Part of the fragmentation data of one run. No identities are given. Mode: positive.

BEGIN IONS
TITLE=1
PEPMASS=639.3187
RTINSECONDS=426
639.3172 29
597.3331 8
596.3292 40
595.3266 100
565.2405 9
540.2635 7
539.2644 15
522.2525 4
521.2521 11
504.2428 5
503.2399 18
END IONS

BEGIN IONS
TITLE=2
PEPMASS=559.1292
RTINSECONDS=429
559.1290 100
537.3223 2
521.3044 2
520.3062 15
519.3021 18
475.3060 2
357.0607 2
288.9047 2
225.0432 2
184.8668 3
90.9478 3
80.9176 2
END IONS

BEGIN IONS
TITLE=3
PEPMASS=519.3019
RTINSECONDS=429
519.3032 100
516.3938 3
475.3149 8
300.0563 4
299.0489 11
283.0244 3
147.0433 3
END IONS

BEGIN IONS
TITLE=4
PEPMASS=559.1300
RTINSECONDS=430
559.1292 100
520.3011 1
519.3013 2
357.0587 1
301.0504 1
286.9941 1
END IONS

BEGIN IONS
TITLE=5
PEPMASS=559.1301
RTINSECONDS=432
559.1312 100
519.3102 2
356.8345 3
246.8537 2
184.8710 3
END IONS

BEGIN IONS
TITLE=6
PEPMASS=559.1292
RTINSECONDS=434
559.1296 100
226.9335 3
184.8674 4
128.9298 3
END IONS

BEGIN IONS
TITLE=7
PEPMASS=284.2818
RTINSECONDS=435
284.2810 100
241.2576 4
240.2534 13
202.8522 7
164.0675 5
102.0637 7
91.0278 4
88.0461 7
80.9192 4
END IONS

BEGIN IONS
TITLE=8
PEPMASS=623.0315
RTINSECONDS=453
623.0316 100
558.0161 26
541.0064 8
540.0035 80
477.9840 30
475.9895 16
457.9792 6
455.9821 17
415.9664 12
413.9727 10
393.9634 17
351.9518 6
331.9437 12
289.9325 5
END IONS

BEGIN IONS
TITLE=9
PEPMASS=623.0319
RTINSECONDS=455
623.0319 100
558.0158 27
541.0084 8
540.0040 82
477.9857 36
475.9898 21
455.9809 17
415.9663 10
413.9706 10
393.9632 20
351.9502 8
331.9448 11
289.9309 5
269.9224 6
END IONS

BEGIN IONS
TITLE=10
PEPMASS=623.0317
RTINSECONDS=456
623.0320 100
558.0146 29
541.0050 11
540.0037 89
477.9867 35
475.9901 22
457.9795 6
455.9827 15
415.9676 13
413.9703 11
393.9641 21
351.9510 8
331.9433 10
289.9305 6
END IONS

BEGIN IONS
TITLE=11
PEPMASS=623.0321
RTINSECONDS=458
623.0321 100
558.0142 23
541.0098 7
540.0042 80
477.9852 28
475.9905 15
457.9765 4
455.9814 18
415.9660 11
413.9695 11
393.9627 18
351.9496 5
331.9437 8
291.9271 4
END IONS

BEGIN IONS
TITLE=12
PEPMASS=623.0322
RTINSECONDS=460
623.0327 100
558.0170 22
541.0071 9
540.0040 78
477.9844 31
475.9899 19
457.9745 4
455.9821 15
415.9672 10
413.9690 10
393.9630 16
351.9514 6
331.9448 10
289.9296 5
END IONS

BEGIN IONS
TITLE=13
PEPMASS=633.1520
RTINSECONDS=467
633.1489 100
463.0680 1
362.8399 1
360.0164 1
357.0583 3
346.7808 3
329.2435 2
310.8157 1
303.0482 1
300.0745 1
284.8032 1
282.8007 1
184.8686 4
90.9483 1
END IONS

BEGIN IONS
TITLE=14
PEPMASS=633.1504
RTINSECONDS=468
633.1497 100
357.0572 1
301.0463 1
227.0195 1
226.8629 1
225.0409 1
184.8680 2
END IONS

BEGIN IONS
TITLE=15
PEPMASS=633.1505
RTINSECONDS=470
633.1500 100
362.8388 1
356.0619 1
355.0666 1
346.7829 1
301.0478 1
300.0546 1
294.8557 1
286.0078 1
242.8302 1
225.0444 1
184.8697 1
END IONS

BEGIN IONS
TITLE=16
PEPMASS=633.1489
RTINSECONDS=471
633.1511 100
362.8334 3
301.0439 3
294.8430 4
226.9324 3
226.8623 5
184.8667 8
83.0535 3
END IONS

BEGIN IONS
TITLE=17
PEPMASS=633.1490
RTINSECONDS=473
633.1509 100
357.0635 5
346.7805 8
326.7732 6
294.8409 5
285.8063 6
284.8050 5
247.2313 5
242.8295 5
184.8694 34
164.8988 5
158.9436 9
END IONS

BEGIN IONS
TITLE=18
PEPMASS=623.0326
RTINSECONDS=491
623.0322 100
558.0150 30
541.0060 8
540.0042 84
477.9846 35
475.9890 17
457.9759 7
455.9818 20
415.9659 13
413.9720 11
393.9630 17
351.9515 7
331.9443 10
289.9319 7
END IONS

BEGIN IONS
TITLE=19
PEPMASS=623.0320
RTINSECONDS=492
623.0314 100
558.0143 30
541.0054 10
540.0038 88
477.9855 33
475.9901 19
457.9799 5
455.9814 18
415.9660 12
413.9707 12
393.9633 24
351.9501 6
331.9445 11
289.9308 5
END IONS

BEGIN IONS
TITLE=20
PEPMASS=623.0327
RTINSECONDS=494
623.0325 100
558.0138 25
541.0063 9
540.0038 85
477.9841 33
475.9901 14
455.9830 19
415.9655 11
413.9702 12
395.9585 5
393.9632 19
351.9516 6
331.9449 11
289.9319 5
END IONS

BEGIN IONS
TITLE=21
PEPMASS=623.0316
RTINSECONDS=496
623.0317 100
558.0139 30
541.0065 13
540.0037 92
477.9862 33
475.9897 20
457.9773 6
455.9826 18
415.9652 10
413.9698 10
393.9634 18
351.9504 8
331.9454 11
289.9320 5
END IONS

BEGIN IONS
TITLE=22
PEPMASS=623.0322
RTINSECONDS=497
623.0322 100
559.0165 5
558.0146 30
541.0056 12
540.0044 83
477.9847 33
475.9903 19
455.9835 16
415.9669 12
413.9724 10
393.9637 18
351.9514 9
331.9428 10
289.9321 6
END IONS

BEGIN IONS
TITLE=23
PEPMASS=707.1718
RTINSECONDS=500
707.1710 100
446.7112 1
367.7842 1
360.0170 1
357.0494 1
356.0592 2
355.0645 3
352.7939 1
301.0342 1
284.7990 3
200.9366 2
185.8679 1
184.8677 4
149.0244 1
END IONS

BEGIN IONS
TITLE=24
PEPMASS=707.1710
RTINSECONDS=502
707.1703 100
431.0829 1
361.0176 1
360.0161 1
357.0600 2
356.0626 1
355.0615 2
300.0497 1
286.9948 1
284.8036 1
224.0481 1
223.0471 1
200.9326 1
184.8717 1
END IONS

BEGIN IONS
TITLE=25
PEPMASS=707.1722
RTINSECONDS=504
707.1708 100
552.3220 4
551.3257 4
446.7015 4
357.0518 4
346.7791 3
284.7986 8
200.9321 11
184.8698 13
158.9384 3
END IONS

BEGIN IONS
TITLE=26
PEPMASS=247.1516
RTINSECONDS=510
165.0934 9
148.0632 12
135.9467 9
131.0388 5
125.0648 12
124.0610 100
107.0310 6
83.0293 20
80.9165 6
END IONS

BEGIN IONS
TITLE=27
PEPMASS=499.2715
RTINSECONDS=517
499.2721 100
286.8019 2
285.8026 6
284.8015 6
267.1058 2
252.8596 3
226.9393 3
202.8782 3
184.8673 17
163.8853 3
162.8859 4
158.9392 4
102.9830 3
90.9473 3
END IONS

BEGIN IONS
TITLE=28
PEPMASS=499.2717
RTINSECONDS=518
499.2719 100
302.8118 4
295.1492 3
285.7993 5
284.7993 12
252.8589 6
242.8357 5
184.8696 19
182.8710 4
162.8849 8
158.9447 3
107.9388 4
90.9478 4
80.9167 5
END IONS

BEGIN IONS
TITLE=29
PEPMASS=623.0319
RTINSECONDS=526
623.0316 100
558.0165 27
541.0056 11
540.0042 84
477.9862 34
475.9897 19
457.9796 4
455.9815 17
415.9643 10
413.9707 11
393.9647 19
351.9494 8
331.9443 12
289.9308 5
END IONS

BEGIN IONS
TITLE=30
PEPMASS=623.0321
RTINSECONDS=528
623.0330 100
558.0153 26
541.0057 12
540.0037 88
477.9856 34
475.9902 17
457.9753 7
455.9812 15
415.9637 11
413.9712 13
393.9637 20
351.9492 7
331.9464 7
289.9303 6
END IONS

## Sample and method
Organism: Cyanobacteria
Instrument: maXis
Study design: Cyanobacteria crude extracts and solid-phase extraction (SPE) fractions were analysed by LC-MS/MS for molecular networking. The runs include extracts, fractions, pooled QC and methanol blanks, with no designed comparison between conditions.
Preparation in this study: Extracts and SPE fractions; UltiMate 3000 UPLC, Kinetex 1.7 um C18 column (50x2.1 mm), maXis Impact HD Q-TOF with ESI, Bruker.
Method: C18 reversed phase, ESI, maXis Q-TOF
Dataset: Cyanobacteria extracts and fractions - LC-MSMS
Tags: Cyanobacteria
Repository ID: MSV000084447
